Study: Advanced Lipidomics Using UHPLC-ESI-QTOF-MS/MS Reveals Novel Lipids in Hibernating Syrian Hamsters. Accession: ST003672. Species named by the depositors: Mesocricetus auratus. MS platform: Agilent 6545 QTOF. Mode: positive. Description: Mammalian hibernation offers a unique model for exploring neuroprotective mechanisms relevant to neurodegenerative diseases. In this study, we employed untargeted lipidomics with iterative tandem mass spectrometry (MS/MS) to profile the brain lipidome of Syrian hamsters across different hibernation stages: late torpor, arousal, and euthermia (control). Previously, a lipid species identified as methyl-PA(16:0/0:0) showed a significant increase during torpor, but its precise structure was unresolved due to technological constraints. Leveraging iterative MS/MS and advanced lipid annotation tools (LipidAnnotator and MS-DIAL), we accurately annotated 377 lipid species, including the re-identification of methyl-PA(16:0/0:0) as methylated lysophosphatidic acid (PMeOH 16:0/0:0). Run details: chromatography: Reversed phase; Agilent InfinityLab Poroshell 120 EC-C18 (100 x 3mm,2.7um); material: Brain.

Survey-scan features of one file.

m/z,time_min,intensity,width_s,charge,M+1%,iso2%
922.309,12.26,6.8e2,3,-,-,-
920.310,12.26,5.6e2,5,-,-,-
921.312,12.26,5.4e2,2,-,-,-
1114.851,12.28,9.6e2,3,1,71,37
862.709,12.28,7.9e2,3,1,52,-
741.641,12.28,4.6e2,7,-,-,-
754.653,12.28,4.5e2,5,-,-,-
928.748,12.29,9.4e2,3,1,50,-
1056.800,12.29,7.5e2,3,1,74,-
819.667,12.29,6.8e2,6,-,-,-
607.613,12.29,5.1e2,6,-,-,-
840.721,12.29,4.9e2,12,-,-,-
590.534,12.29,6.3e2,21,-,-,-
216.959,12.29,4.6e2,2,-,-,-
902.731,12.30,1.7e3,5,1,52,-
568.561,12.30,7.1e2,12,-,-,-
863.657,12.30,5.0e2,4,-,-,-
866.660,12.30,1.2e3,6,1,51,-
673.629,12.30,6.8e2,3,-,-,-
724.657,12.30,6.7e2,6,-,-,-
818.662,12.31,1.3e3,5,-,-,-
589.530,12.31,1.1e3,17,-,-,-
892.675,12.31,5.4e2,5,-,-,-
839.740,12.31,5.2e2,4,-,-,-
826.711,12.31,6.4e2,3,-,-,-
1054.296,12.32,2.0e3,3,-,-,-
624.616,12.32,1.8e3,22,1,35,-
672.626,12.32,1.4e3,3,-,-,-
848.695,12.32,7.2e2,4,1,49,-
809.697,12.32,6.6e2,22,-,-,-
566.565,12.32,6.0e2,17,-,-,-
1064.836,12.33,1.7e3,3,1,85,-
682.680,12.33,9.4e2,4,1,53,-
456.285,12.33,5.9e2,7,-,-,-
1028.765,12.33,5.8e2,2,1,66,-
752.720,12.33,5.2e2,5,-,-,-
1006.782,12.33,1.9e3,3,1,68,-
100.112,12.33,5.6e2,11,-,-,-
128.125,12.33,5.4e2,4,-,-,-
421.362,12.33,5.2e2,21,-,-,-
685.628,12.34,5.0e2,1,-,-,-
230.248,12.34,4.6e2,18,-,-,-
956.767,12.34,9.6e2,3,1,67,-
1014.816,12.34,8.8e2,4,1,61,-
1032.797,12.34,7.9e2,3,1,57,-
662.645,12.34,6.8e2,2,-,-,-
684.627,12.34,6.6e2,3,-,-,-
1091.854,12.34,6.6e2,3,-,-,-
982.783,12.35,7.4e2,4,1,69,-
367.335,12.35,6.4e2,9,-,-,-
668.650,12.35,6.2e2,5,-,-,-
676.663,12.35,4.8e2,4,-,-,-
1040.834,12.36,7.9e2,4,1,82,-
1066.846,12.36,6.7e2,5,1,55,-
726.707,12.37,7.8e2,4,-,-,-
866.705,12.37,7.0e2,3,1,66,-
658.610,12.37,6.8e2,4,-,-,-
1008.794,12.37,6.6e2,4,1,72,-
159.000,12.37,4.7e2,14,-,-,-
1072.839,12.37,8.4e2,3,1,69,-
830.600,12.37,8.3e2,3,-,-,-
636.631,12.37,6.6e2,4,-,-,-
834.633,12.37,5.0e2,4,-,-,-
401.347,12.37,4.6e2,47,-,-,-
878.705,12.38,1.3e3,3,1,63,-
619.527,12.38,6.7e2,5,1,59,-
808.618,12.38,1.4e3,4,1,51,-
655.597,12.38,1.0e3,4,-,-,-
812.653,12.38,1.0e3,4,1,65,-
425.399,12.38,6.8e2,3,-,-,-
614.572,12.38,5.6e2,3,-,-,-
760.618,12.38,4.8e2,3,-,-,-
787.640,12.39,2.1e3,4,1,30,-
817.713,12.39,1.5e3,5,1,50,28
839.707,12.39,7.7e2,5,-,-,-
996.329,12.39,6.2e2,3,-,-,-
1035.355,12.39,6.2e2,4,-,-,-
957.735,12.39,4.7e2,10,-,-,-
991.937,12.39,4.6e2,13,-,-,-
1036.356,12.39,7.0e2,2,1,90,60
163.968,12.40,9.7e2,49,-,-,-
994.329,12.41,6.3e2,3,1,75,-
840.708,12.41,4.9e2,5,-,-,-
629.549,12.41,4.7e2,4,-,-,-
796.696,12.41,4.6e2,9,-,-,-
686.656,12.42,5.5e2,2,-,-,-
825.726,12.42,4.7e2,16,-,-,-
810.712,12.43,5.3e2,13,-,-,-
385.178,12.43,4.7e2,12,-,-,-
811.712,12.43,5.1e2,14,-,-,-
350.326,12.43,5.0e2,15,-,-,-
159.037,12.44,5.6e2,23,-,-,-
812.698,12.44,4.8e2,10,-,-,-
647.557,12.44,1.3e3,3,1,40,-
711.627,12.44,5.2e2,7,-,-,-
607.568,12.44,5.1e2,4,-,-,-
689.547,12.45,1.8e3,3,1,40,-
699.592,12.45,7.1e2,4,-,-,-
633.581,12.45,5.9e2,4,1,58,-
694.635,12.45,5.5e2,4,-,-,-
